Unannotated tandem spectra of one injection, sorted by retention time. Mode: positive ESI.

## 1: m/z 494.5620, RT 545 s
181.0633/3;
240.2556/7;
242.2678/4;
258.2629/2;
296.3147/4;
447.2111/2;
491.4388/3;
494.5627/100

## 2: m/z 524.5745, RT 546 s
268.2872/35;
269.2904/7;
270.3006/3;
296.3201/32;
297.3247/6;
300.3173/3;
506.5656/8;
522.5943/100;
524.5746/98

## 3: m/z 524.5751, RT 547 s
268.2871/36;
269.2899/7;
272.2829/4;
296.3199/37;
297.3218/7;
300.3151/4;
506.5653/8;
507.5657/4;
522.5949/94;
524.5746/100

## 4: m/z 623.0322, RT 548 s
331.9456/10;
393.9646/19;
413.9702/10;
415.9655/12;
455.9826/16;
475.9898/13;
477.9878/33;
540.0045/77;
558.0143/29;
623.0325/100

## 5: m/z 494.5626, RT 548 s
90.9463/3;
221.0982/4;
237.0959/4;
242.2694/3;
258.2670/4;
268.2875/4;
270.3025/4;
318.7834/5;
437.1839/4;
494.5623/100

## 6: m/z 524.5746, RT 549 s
268.2869/44;
269.2905/7;
272.2837/4;
296.3197/36;
297.3242/8;
300.3155/4;
506.5614/8;
507.5671/4;
522.5950/94;
524.5750/100

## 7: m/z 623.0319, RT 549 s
393.9629/14;
413.9727/9;
415.9677/12;
455.9825/18;
475.9896/18;
477.9854/31;
540.0031/78;
541.0051/11;
558.0162/27;
623.0315/100

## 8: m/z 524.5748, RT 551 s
268.2873/35;
269.2904/7;
270.2998/3;
272.2833/4;
296.3204/36;
297.3241/8;
300.3145/4;
506.5641/8;
522.5950/94;
524.5746/100

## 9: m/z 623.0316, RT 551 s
331.9447/9;
351.9502/7;
393.9647/13;
413.9701/12;
455.9840/14;
475.9899/13;
477.9847/28;
540.0042/74;
558.0146/23;
623.0321/100

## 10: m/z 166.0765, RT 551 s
83.0286/19;
107.0325/9;
110.0603/6;
124.0614/100;
125.0584/11;
148.0641/6;
166.0764/5

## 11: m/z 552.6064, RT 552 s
282.3027/3;
296.3203/60;
297.3231/14;
300.3150/6;
534.5960/9;
535.6006/4;
550.6283/6;
552.6069/100

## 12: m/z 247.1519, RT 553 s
107.0338/6;
124.0615/100;
125.0658/7;
148.0638/24;
165.0925/10

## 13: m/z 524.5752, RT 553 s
268.2871/34;
269.2904/8;
272.2791/3;
296.3195/29;
297.3235/6;
506.5630/10;
507.5665/4;
522.5949/91;
524.5743/100

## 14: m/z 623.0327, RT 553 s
393.9641/17;
413.9714/13;
415.9669/12;
455.9831/17;
475.9899/22;
477.9857/33;
540.0029/90;
541.0057/11;
558.0148/29;
623.0330/100

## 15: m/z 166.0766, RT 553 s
83.0300/20;
107.0328/10;
123.0660/7;
124.0615/100;
125.0629/6;
136.0631/5;
148.0650/10;
166.0761/6

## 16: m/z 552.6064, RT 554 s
268.2870/2;
282.3026/3;
296.3199/59;
297.3237/14;
300.3149/6;
534.5958/10;
535.6002/4;
550.6277/6;
552.6060/100

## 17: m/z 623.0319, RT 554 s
393.9645/14;
413.9681/11;
415.9658/13;
455.9837/16;
475.9897/14;
477.9851/32;
540.0042/84;
541.0056/9;
558.0144/26;
623.0317/100

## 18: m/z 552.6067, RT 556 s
282.3033/3;
296.3199/54;
297.3237/13;
300.3142/7;
534.5950/8;
535.5983/4;
550.6265/7;
552.6062/100

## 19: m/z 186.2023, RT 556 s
74.0633/17;
159.0687/6;
186.2025/100

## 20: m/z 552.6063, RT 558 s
282.3016/2;
296.3203/57;
297.3230/11;
300.3161/5;
534.5955/9;
535.5998/4;
550.6266/6;
552.6066/100

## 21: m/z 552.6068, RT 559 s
282.3017/3;
296.3202/52;
297.3235/13;
298.3282/2;
300.3170/6;
324.3566/2;
534.5950/7;
535.5953/3;
550.6290/7;
552.6067/100

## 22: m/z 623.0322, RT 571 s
331.9446/8;
393.9640/18;
413.9709/11;
415.9667/10;
455.9821/16;
475.9889/16;
477.9846/31;
540.0037/76;
558.0148/25;
623.0312/100

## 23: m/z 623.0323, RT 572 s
331.9430/9;
393.9640/16;
413.9713/11;
415.9662/12;
455.9834/15;
475.9893/17;
477.9854/31;
540.0037/85;
558.0151/28;
623.0322/100

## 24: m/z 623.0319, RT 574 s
393.9644/19;
413.9721/12;
415.9675/12;
455.9817/15;
475.9911/17;
477.9856/35;
540.0038/90;
541.0067/11;
558.0145/29;
623.0317/100

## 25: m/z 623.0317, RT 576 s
331.9448/9;
393.9644/19;
413.9707/12;
415.9668/13;
455.9842/15;
475.9903/20;
477.9850/32;
540.0037/88;
558.0143/28;
623.0315/100

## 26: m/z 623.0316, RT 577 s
331.9437/11;
393.9640/22;
413.9705/15;
415.9680/13;
455.9826/18;
475.9896/22;
477.9852/33;
540.0037/91;
558.0154/29;
623.0320/100

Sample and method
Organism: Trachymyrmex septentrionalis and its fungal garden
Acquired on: impact HD
Study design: Extracts of Trachymyrmex septentrionalis fungus gardens were collected on sampling trips in New Jersey (2017) and North Carolina (2019) and profiled by LC-MS/MS. The design is observational, comparing sampling region and garden chamber, with blanks, QC and standards included.
Sample: extract: dichloromethane:methanol 2:1; latitude and longitude as deposited: 34.59 N, 78.45 W; material: fungus garden
Project: Trachymyrmex septentrionalis fungus gardens - NJ2017-NC2019
